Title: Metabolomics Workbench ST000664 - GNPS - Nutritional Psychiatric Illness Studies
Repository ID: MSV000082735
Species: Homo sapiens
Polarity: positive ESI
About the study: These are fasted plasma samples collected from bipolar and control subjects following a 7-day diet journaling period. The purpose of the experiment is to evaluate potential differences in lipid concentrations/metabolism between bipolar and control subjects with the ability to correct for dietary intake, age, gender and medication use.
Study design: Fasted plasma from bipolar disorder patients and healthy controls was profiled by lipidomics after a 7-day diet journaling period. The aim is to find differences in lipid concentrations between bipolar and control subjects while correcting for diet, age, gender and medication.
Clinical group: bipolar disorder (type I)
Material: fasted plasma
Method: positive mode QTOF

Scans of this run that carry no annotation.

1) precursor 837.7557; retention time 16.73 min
59.0639(5)
184.0738(2)
185.0836(1)
365.0976(3)
531.5753(1)
536.4752(2)
537.4747(1)
538.4806(3)
538.4973(3)
549.4803(2)
550.4898(4)
552.5037(3)
563.5059(4)
564.5135(9)
565.5176(3)
566.5106(1)
566.5242(3)
566.5509(2)
578.5054(3)
578.5425(1)
643.5460(2)
654.6159(3)
717.4662(5)
717.9175(2)
733.8055(3)
777.5992(3)
777.7173(1)
777.8157(2)
777.9456(1)
778.1385(1)
778.5795(2)
778.6095(4)
778.6353(2)
779.6845(3)
820.6843(7)
837.7589(100)

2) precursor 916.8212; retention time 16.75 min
59.0624(5)
603.5374(1)
612.8851(2)
690.8803(2)
722.4583(2)
722.4842(5)
722.5182(1)
722.5699(2)
749.4894(1)
753.1501(1)
756.5317(2)
794.7640(3)
796.9125(1)
807.7809(1)
812.8953(1)
812.9737(2)
821.4534(4)
821.4927(3)
833.4949(2)
838.8018(1)
838.9378(1)
839.5140(3)
851.5080(4)
856.5331(1)
856.7906(1)
858.4714(1)
872.7010(1)
881.5580(2)
881.5723(3)
881.6111(1)
881.7592(1)
898.6584(1)
899.5241(3)
899.7952(4)
913.6967(1)
916.8126(100)

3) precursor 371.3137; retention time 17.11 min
59.0623(22)
116.9683(53)
118.9839(2)
129.0551(4)
134.9793(6)
152.9893(2)
159.0147(3)
184.8556(4)
195.0360(100)
232.9813(6)
268.2643(3)
268.9500(11)
293.0050(5)
295.0041(2)
310.9967(16)
329.0080(24)
353.0447(9)
354.3728(5)

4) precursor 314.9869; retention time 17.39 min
59.0616(4)
98.9764(17)
116.9704(4)
134.9835(3)
148.9939(2)
149.0249(2)
149.0623(4)
150.0276(3)
150.9694(2)
154.8542(3)
154.9323(3)
159.0316(9)
194.9530(4)
194.9624(9)
194.9964(3)
195.0401(8)
212.9154(3)
219.0867(7)
232.9916(19)
242.1966(4)
254.9718(12)
254.9944(7)
255.0108(5)
255.0363(3)
255.0510(3)
256.9651(48)
262.2229(3)
280.2263(3)
280.2412(2)
284.9658(6)
297.0938(3)
297.2446(3)
298.2089(3)
298.2531(6)
298.2720(5)
314.9865(100)

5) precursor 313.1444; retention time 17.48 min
59.0629(5)
65.0408(4)
91.0557(91)
105.0286(9)
133.9667(2)
149.0235(100)
157.0312(2)
158.0168(2)
187.0315(4)
193.0068(4)
205.0851(25)
226.9869(8)
239.0734(2)
252.9739(3)
253.0002(3)
255.0894(3)
256.0980(3)
267.0897(2)
269.0326(15)
271.9350(2)
284.0903(4)
295.0865(15)
296.1941(10)
313.1433(22)

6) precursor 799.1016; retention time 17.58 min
217.0176(62)
393.0358(3)
411.0451(100)
587.0581(6)
605.0736(29)
781.0817(3)
799.1052(18)

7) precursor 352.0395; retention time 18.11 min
146.8719(22)
148.8879(26)
190.9336(3)
232.2454(3)
232.9516(2)
232.9826(100)
233.0335(2)
233.2059(2)
233.9953(6)
250.9677(2)
250.9924(22)
274.9420(5)
292.0261(7)
292.0571(3)
293.0080(62)
311.0143(10)
335.2429(5)
352.0349(18)

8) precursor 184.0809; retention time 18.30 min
56.0505(2)
82.9994(100)
98.9890(3)
101.0090(61)
111.0056(16)
119.0224(11)
124.0250(58)
125.1055(4)
126.0871(3)
142.0352(7)
143.0198(7)
143.0349(3)
143.0550(30)
161.0369(3)
161.0664(9)
166.1407(3)
184.0780(14)

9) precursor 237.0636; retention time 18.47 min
88.9383(6)
98.9757(21)
114.9520(5)
116.9678(100)
134.9782(9)
152.9871(3)
158.9979(11)
159.0326(8)
195.0360(87)
219.0557(3)

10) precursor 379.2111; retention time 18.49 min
98.9755(3)
149.0215(2)
154.9326(11)
172.9428(8)
196.9436(12)
198.9572(3)
214.9536(100)
216.9500(3)
232.9645(8)
256.9643(25)
256.9996(10)
257.9677(6)
258.9637(37)
260.9578(2)
274.9756(3)
275.0126(7)
276.9548(2)
276.9759(3)
318.9971(8)

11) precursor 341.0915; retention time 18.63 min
59.0629(2)
91.0543(4)
98.9764(6)
100.9769(1)
114.9181(1)
136.9340(1)
152.0617(7)
154.9314(2)
158.9042(3)
158.9968(7)
159.0303(1)
160.9994(1)
165.0721(2)
167.0872(1)
171.0551(1)
172.9394(1)
196.9445(1)
214.9526(11)
214.9728(3)
218.9595(2)
219.0130(4)
219.0500(1)
220.9329(2)
220.9501(5)
221.0148(1)
228.0867(2)
229.0390(2)
236.9360(4)
236.9494(1)
240.9838(2)
256.9629(1)
258.9637(5)
259.0598(1)
280.9337(2)
296.9544(16)
341.0962(100)

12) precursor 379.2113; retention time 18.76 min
98.9758(3)
149.0243(3)
154.9319(9)
172.9435(7)
196.9434(11)
198.9575(3)
214.9534(100)
216.9509(2)
232.9652(8)
256.9656(23)
257.0001(13)
257.9675(5)
258.9626(35)
274.9763(3)
275.0106(7)
276.9644(4)
280.0966(2)
318.9767(3)
319.0034(7)

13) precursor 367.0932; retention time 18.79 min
59.0628(73)
175.0095(2)
195.0342(3)
204.9846(2)
246.9402(2)
246.9986(2)
248.8853(3)
263.0258(14)
306.8985(3)
307.0051(2)
309.0395(100)
323.0275(2)
340.0858(13)
367.0945(71)
